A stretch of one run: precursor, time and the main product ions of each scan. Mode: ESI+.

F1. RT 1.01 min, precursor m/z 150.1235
<15% | 94.077 / 103.055 / 104.057 / 107.067 / 115.055 / 116.939 / 118.074 / 134.003 / 136.977 / 137.131
>15% | 120.082 / 134.097 / 135.105 / 136.108

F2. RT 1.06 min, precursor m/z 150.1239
<15% | 104.009 / 121.083 / 132.084 / 134.944 / 136.107 / 136.861 / 150.126
>15% | 120.080 / 134.097 / 135.104

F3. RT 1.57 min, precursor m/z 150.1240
<15% | 91.054 / 107.072 / 116.931 / 119.071 / 122.016 / 122.097 / 135.134 / 136.107 / 148.117
>15% | 118.065 / 120.083 / 134.097 / 135.105

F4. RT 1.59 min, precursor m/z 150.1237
<15% | 90.957 / 104.898 / 119.075 / 124.038 / 134.937 / 137.115 / 148.153
>15% | 104.045 / 107.070 / 116.932 / 120.083 / 121.086 / 122.093 / 134.096 / 135.104 / 136.107

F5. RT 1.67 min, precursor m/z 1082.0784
<15% | 53.926 / 115.036 / 115.059 / 145.087 / 162.109 / 163.107 / 668.753 / 798.782 / 807.745 / 817.690 / 875.912 / 922.027 / 926.619 / 947.680 / 1056.969
>15% | 144.081 / 161.108

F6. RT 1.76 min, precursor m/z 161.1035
<15% | 92.059 / 101.950 / 117.133 / 122.000 / 129.046 / 145.063 / 145.133 / 147.164 / 154.968
>15% | 91.056 / 103.055 / 104.043 / 115.055 / 115.157 / 116.060 / 116.971 / 117.062 / 118.074 / 119.064 / 127.055 / 128.049 / 128.994 / 142.064 / 142.986 / 143.073 / 144.081 / 145.083 / 150.952 / 155.061

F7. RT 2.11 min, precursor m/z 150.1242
<15% | 92.050 / 107.073 / 109.928 / 134.159 / 134.947 / 141.003
>15% | 93.075 / 106.069 / 116.932 / 120.080 / 134.098 / 135.105 / 136.104

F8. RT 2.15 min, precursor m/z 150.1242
<15% | 91.058 / 93.061 / 96.080 / 104.007 / 116.930 / 116.945 / 118.071 / 122.007 / 122.102 / 131.972 / 134.074 / 134.949 / 136.003 / 137.038 / 137.159
>15% | 118.923 / 120.081 / 134.098 / 135.103 / 136.110

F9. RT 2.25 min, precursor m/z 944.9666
<15% | 333.977 / 342.383 / 625.241 / 697.758 / 777.646 / 922.010
>15% | 179.931 / 227.073 / 327.948 / 407.793 / 615.792

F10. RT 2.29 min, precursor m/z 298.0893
<15% | 92.021 / 93.070 / 100.967 / 125.071 / 129.000 / 130.888 / 134.940 / 138.013 / 142.019 / 158.923 / 160.122 / 166.942 / 179.963 / 184.882 / 201.043 / 212.915 / 246.903 / 251.023 / 258.890 / 260.896 / 261.912 / 288.900
>15% | 119.042 / 136.064 / 137.063 / 165.026 / 173.930 / 197.940 / 201.938 / 230.946

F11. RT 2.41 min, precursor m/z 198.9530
<15% | 93.992 / 96.940 / 107.967 / 131.976 / 132.902 / 134.942 / 152.954 / 154.904 / 158.993 / 159.973 / 163.929 / 175.976 / 181.988 / 197.131
>15% | 120.944 / 122.950 / 130.968 / 135.945 / 138.952 / 139.951 / 139.968 / 140.959 / 150.960 / 151.956 / 156.964 / 157.958 / 158.968 / 168.969 / 174.973 / 176.982 / 178.916 / 194.986

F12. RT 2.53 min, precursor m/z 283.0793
<15% | 99.983 / 102.092 / 107.102 / 137.067 / 137.094 / 138.116 / 143.944 / 144.004 / 153.099 / 165.124 / 169.010 / 183.912 / 185.931 / 190.974 / 194.974 / 200.146 / 202.949 / 204.944 / 224.916 / 224.996 / 226.924 / 228.178 / 236.915 / 238.922 / 239.926 / 243.031 / 243.233 / 246.914 / 246.940 / 258.167 / 260.989 / 265.033 / 271.152 / 275.902 / 278.695
>15% | 136.062

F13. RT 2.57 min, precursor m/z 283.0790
<15% | 44.901 / 99.985 / 111.119 / 126.063 / 134.944 / 136.982 / 138.009 / 138.060 / 149.136 / 151.006 / 152.951 / 154.922 / 155.919 / 177.129 / 183.012 / 186.194 / 187.906 / 195.097 / 211.090 / 212.918 / 214.967 / 218.895 / 223.093 / 223.126 / 224.924 / 233.962 / 237.114 / 237.936 / 243.031 / 244.918 / 260.899 / 263.904 / 264.913 / 280.946
>15% | 136.063 / 148.990

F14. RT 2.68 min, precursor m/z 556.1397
<15% | 77.927 / 127.046 / 137.063 / 207.079 / 211.110 / 216.096 / 220.887 / 310.169 / 322.165 / 323.069 / 323.130 / 323.180 / 323.753 / 324.251 / 333.857 / 335.087 / 348.374 / 362.928 / 370.298 / 388.782 / 391.003 / 394.817 / 432.288 / 434.260 / 443.134 / 445.739 / 449.900 / 476.218 / 483.288 / 491.844 / 503.828 / 515.812 / 538.100 / 538.133
>15% | 136.062 / 161.060

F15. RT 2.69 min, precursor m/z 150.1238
<15% | 94.075 / 107.084 / 116.935 / 117.070 / 118.063 / 119.086 / 121.081 / 121.941 / 122.020 / 148.117
>15% | 120.082 / 134.098 / 135.105 / 136.107 / 150.128

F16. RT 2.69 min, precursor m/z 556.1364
<15% | 119.036 / 137.067 / 137.960 / 156.100 / 207.079 / 216.089 / 225.086 / 227.112 / 234.105 / 285.034 / 299.045 / 341.173 / 352.872 / 366.063 / 374.819 / 394.948 / 425.069 / 432.346 / 452.331 / 465.706 / 482.754 / 497.354 / 528.317 / 538.839 / 552.801
>15% | 136.063 / 463.737

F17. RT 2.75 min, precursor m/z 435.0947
<15% | 177.105 / 207.055 / 223.090 / 295.199 / 318.894 / 333.875 / 337.210 / 342.180 / 353.878 / 355.914 / 368.190 / 375.085 / 381.961 / 389.395 / 394.192
>15% | 96.047 / 104.051 / 112.050 / 127.050 / 129.101 / 136.065 / 137.061 / 143.083 / 172.035 / 187.070 / 209.082 / 216.083 / 290.116 / 307.173 / 332.843 / 333.387 / 342.858 / 350.383 / 363.926 / 371.041 / 415.854

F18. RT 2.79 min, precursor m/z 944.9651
>15% | 107.973 / 270.140 / 397.090 / 597.012 / 636.733 / 700.762 / 728.430 / 751.224 / 764.752

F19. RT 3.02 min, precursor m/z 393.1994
>15% | 110.072 / 115.089 / 123.045 / 123.080 / 129.100 / 133.069 / 135.090 / 136.042 / 143.088 / 152.145 / 155.006 / 159.073 / 179.067 / 181.132 / 187.067 / 195.052 / 216.918 / 224.969 / 240.130 / 242.932 / 253.121 / 258.097 / 266.928 / 273.004 / 289.076 / 298.896 / 316.861 / 335.108 / 338.879 / 341.415 / 348.857 / 356.196 / 359.890 / 363.156 / 377.142 / 386.964

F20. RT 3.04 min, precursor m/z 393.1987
>15% | 106.979 / 113.063 / 118.061 / 129.102 / 150.029 / 183.114 / 185.099 / 187.053 / 192.111 / 195.113 / 207.964 / 227.103 / 229.035 / 233.122 / 237.074 / 238.267 / 241.142 / 249.961 / 255.075 / 258.916 / 265.081 / 280.129 / 281.136 / 281.179 / 289.164 / 300.919 / 308.915 / 309.129 / 311.168 / 314.223 / 325.204 / 336.870 / 352.872 / 354.893 / 391.140 / 391.258

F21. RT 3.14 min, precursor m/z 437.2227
>15% | 98.054 / 110.076 / 121.084 / 129.102 / 130.065 / 139.004 / 171.089 / 173.097 / 175.116 / 182.079 / 185.094 / 188.089 / 202.958 / 206.072 / 210.166 / 211.075 / 213.145 / 256.989 / 267.160 / 268.088 / 272.124 / 276.097 / 285.976 / 297.159 / 298.869 / 300.151 / 322.208 / 323.066 / 324.122 / 328.223 / 332.190 / 352.208 / 356.212 / 361.070 / 364.865 / 423.164

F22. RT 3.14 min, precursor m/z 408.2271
>15% | 104.050 / 105.071 / 129.102 / 130.065 / 132.082 / 155.157 / 200.071 / 207.096 / 223.093 / 226.118 / 227.106 / 230.082 / 239.040 / 273.922 / 274.964 / 276.107 / 281.968 / 286.157 / 312.202 / 316.875 / 328.230 / 330.864 / 336.705 / 341.754 / 342.207 / 342.689 / 350.707 / 352.720 / 357.253 / 359.716 / 360.225 / 365.196 / 368.883 / 370.176 / 398.238 / 400.883

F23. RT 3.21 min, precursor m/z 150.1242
<15% | 91.050 / 91.063 / 103.057 / 106.065 / 108.079 / 116.932 / 119.081 / 120.081 / 121.029 / 121.083 / 132.084 / 133.078 / 137.113 / 148.117
>15% | 134.097 / 135.105 / 136.109 / 150.128

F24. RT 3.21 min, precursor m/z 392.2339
>15% | 113.131 / 123.076 / 124.087 / 129.067 / 149.027 / 157.140 / 169.093 / 171.110 / 172.097 / 173.120 / 177.025 / 224.943 / 232.063 / 243.134 / 251.132 / 253.171 / 260.038 / 271.199 / 272.174 / 276.168 / 285.993 / 288.116 / 289.100 / 291.185 / 298.190 / 298.687 / 307.888 / 312.205 / 315.011 / 326.703 / 329.851 / 333.864 / 335.206 / 343.725 / 381.297 / 383.250

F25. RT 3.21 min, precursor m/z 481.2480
>15% | 102.055 / 110.069 / 129.066 / 134.944 / 157.096 / 163.074 / 173.097 / 175.116 / 177.092 / 199.989 / 200.144 / 221.130 / 251.133 / 252.165 / 253.105 / 267.130 / 269.056 / 269.141 / 283.115 / 284.956 / 295.120 / 343.205 / 344.208 / 349.163 / 354.152 / 366.844 / 367.946 / 368.863 / 369.651 / 373.129 / 393.253 / 400.098 / 406.180 / 424.269 / 466.828 / 479.193

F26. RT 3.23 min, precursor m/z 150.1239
<15% | 97.991 / 103.055 / 104.011 / 104.058 / 105.053 / 105.880 / 106.067 / 107.074 / 110.915 / 110.976 / 116.063 / 116.934 / 118.065 / 119.077 / 121.085 / 124.993 / 136.107 / 136.844 / 137.112 / 148.117
>15% | 120.080 / 134.097 / 135.105 / 150.127

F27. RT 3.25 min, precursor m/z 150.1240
<15% | 91.056 / 93.074 / 106.067 / 107.078 / 108.079 / 108.904 / 116.935 / 117.087 / 118.067 / 119.077 / 122.104 / 134.063 / 134.942 / 135.148 / 135.843 / 136.045
>15% | 120.083 / 134.096 / 135.104 / 135.123 / 136.107

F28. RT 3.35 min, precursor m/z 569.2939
>15% | 101.073 / 104.049 / 115.093 / 133.069 / 141.098 / 155.075 / 183.114 / 208.153 / 215.136 / 216.136 / 230.088 / 231.115 / 241.118 / 257.129 / 263.138 / 279.151 / 283.152 / 322.161 / 324.114 / 330.151 / 330.209 / 341.158 / 349.192 / 352.192 / 352.218 / 363.330 / 369.165 / 369.199 / 378.236 / 386.799 / 391.093 / 437.850 / 474.786 / 501.196 / 515.767 / 536.301

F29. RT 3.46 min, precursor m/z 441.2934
<15% | 115.074 / 118.102 / 129.100 / 138.072 / 159.096 / 169.057 / 178.070 / 181.089 / 186.145 / 186.171 / 187.179 / 189.067 / 214.163 / 230.160 / 231.158 / 242.142 / 267.127 / 282.168 / 295.140 / 295.166 / 309.896 / 313.071 / 315.884 / 320.349 / 326.771 / 335.174 / 342.910 / 348.089 / 352.174 / 354.178 / 355.922 / 382.113
>15% | 116.071 / 185.164 / 213.159 / 229.157

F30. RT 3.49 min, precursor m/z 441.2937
<15% | 117.074 / 123.043 / 132.107 / 157.174 / 177.042 / 186.169 / 187.173 / 196.138 / 199.184 / 209.168 / 214.166 / 223.126 / 229.155 / 229.195 / 230.154 / 237.047 / 237.074 / 239.070 / 264.892 / 267.088 / 280.240 / 289.107 / 293.172 / 304.177 / 315.898 / 318.376 / 330.857 / 337.105 / 350.861 / 353.228 / 359.121 / 361.236 / 381.192
>15% | 116.071 / 185.166 / 213.161

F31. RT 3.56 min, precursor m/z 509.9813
<15% | 133.099 / 143.119 / 158.059 / 161.090 / 230.157 / 239.172 / 251.099 / 252.137 / 276.137 / 295.056 / 298.288 / 326.237 / 342.233 / 370.287 / 381.072 / 387.744 / 427.190 / 458.477 / 493.148 / 507.427 / 508.230
>15% | 116.073 / 171.114 / 229.159 / 251.127 / 262.151 / 284.196 / 285.194 / 364.428 / 369.289 / 397.286 / 401.800 / 440.938 / 458.243 / 500.743 / 505.167

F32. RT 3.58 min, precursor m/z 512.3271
<15% | 97.030 / 102.064 / 141.103 / 172.117 / 195.149 / 228.181 / 230.162 / 266.065 / 270.200 / 316.121 / 317.184 / 319.883 / 328.155 / 386.209 / 403.070 / 404.802 / 475.216 / 476.249 / 480.288
>15% | 116.070 / 136.080 / 143.121 / 168.088 / 171.114 / 181.063 / 199.183 / 212.181 / 227.169 / 229.158 / 284.199 / 285.194 / 376.374 / 382.012 / 383.157 / 432.872 / 439.756

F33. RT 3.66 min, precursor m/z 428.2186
>15% | 109.099 / 115.044 / 120.048 / 123.042 / 153.091 / 156.837 / 169.093 / 183.071 / 190.103 / 229.928 / 240.013 / 243.087 / 247.106 / 251.158 / 257.126 / 267.059 / 286.962 / 293.120 / 295.155 / 297.093 / 304.361 / 310.927 / 312.913 / 323.105 / 329.117 / 338.062 / 342.243 / 347.116 / 354.872 / 365.161 / 379.903 / 387.916 / 389.332 / 393.691 / 426.177 / 426.229

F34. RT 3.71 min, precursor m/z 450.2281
>15% | 133.085 / 139.049 / 159.087 / 161.080 / 169.085 / 177.121 / 179.048 / 181.049 / 193.067 / 202.119 / 207.067 / 209.073 / 219.036 / 231.127 / 233.126 / 238.037 / 281.132 / 287.144 / 288.140 / 307.895 / 313.113 / 318.116 / 322.108 / 331.874 / 350.167 / 350.883 / 352.999 / 363.698 / 367.164 / 371.893 / 380.388 / 381.957 / 391.140 / 393.178 / 407.167 / 431.085

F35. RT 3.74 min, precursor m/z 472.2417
>15% | 107.100 / 128.105 / 157.134 / 165.052 / 171.120 / 181.936 / 187.034 / 187.146 / 197.128 / 204.130 / 210.113 / 211.089 / 225.161 / 257.113 / 264.065 / 296.784 / 299.144 / 304.045 / 307.899 / 316.068 / 341.165 / 355.674 / 365.184 / 375.871 / 379.848 / 385.919 / 393.154 / 411.766 / 440.310 / 454.751 / 456.263 / 469.165 / 469.245 / 470.010 / 470.179 / 470.252

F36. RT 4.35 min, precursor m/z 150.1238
<15% | 90.043 / 91.050 / 94.076 / 95.082 / 106.067 / 107.075 / 108.073 / 114.955 / 117.057 / 119.073 / 121.085 / 122.100 / 133.088 / 134.122 / 135.081 / 137.075 / 148.109
>15% | 120.081 / 134.097 / 135.105 / 136.108 / 150.128

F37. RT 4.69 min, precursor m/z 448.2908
>15% | 130.081 / 131.086 / 142.045 / 143.088 / 145.105 / 147.115 / 153.089 / 157.044 / 158.078 / 159.121 / 171.115 / 188.114 / 189.169 / 199.146 / 201.166 / 209.134 / 211.116 / 211.155 / 213.127 / 213.164 / 227.146 / 229.160 / 241.158 / 241.197 / 277.201 / 281.227 / 293.230 / 302.174 / 309.255 / 319.244 / 337.256 / 357.174 / 358.054 / 387.214 / 412.286 / 413.285

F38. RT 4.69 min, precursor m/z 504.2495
>15% | 119.084 / 125.020 / 144.099 / 165.129 / 171.105 / 183.036 / 192.120 / 207.138 / 223.055 / 224.096 / 225.151 / 235.128 / 238.084 / 238.898 / 240.778 / 265.114 / 266.068 / 277.206 / 302.140 / 304.188 / 325.180 / 333.123 / 337.167 / 337.236 / 341.180 / 363.145 / 372.907 / 437.813 / 454.204 / 461.221 / 467.138 / 468.252 / 480.257 / 486.253 / 489.253 / 489.693

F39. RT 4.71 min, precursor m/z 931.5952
<15% | 147.084 / 414.290 / 431.305 / 467.323 / 468.312 / 490.230 / 501.232 / 510.277 / 547.289 / 660.049 / 679.211 / 757.396 / 781.509 / 811.648 / 844.327 / 866.872 / 868.995 / 877.628 / 921.956
>15% | 412.287 / 413.288 / 430.297 / 430.895 / 431.362 / 433.294 / 437.255 / 448.311 / 449.313 / 450.313 / 451.320 / 465.663 / 466.314 / 469.174 / 666.748 / 691.512 / 704.308

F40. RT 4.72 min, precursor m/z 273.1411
>15% | 105.072 / 107.086 / 112.991 / 135.086 / 159.081 / 159.113 / 173.100 / 178.166 / 201.116 / 205.090 / 207.095 / 211.981 / 226.113 / 231.139 / 235.129 / 244.132 / 253.140 / 253.194 / 254.141 / 266.123

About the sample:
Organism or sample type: Acropora yongei
Instrument: maXis
Method: C18 UPLC, positive ESI, maXis Q-TOF
Material: coral tissue extract
Extract: 70% methanol
Dataset: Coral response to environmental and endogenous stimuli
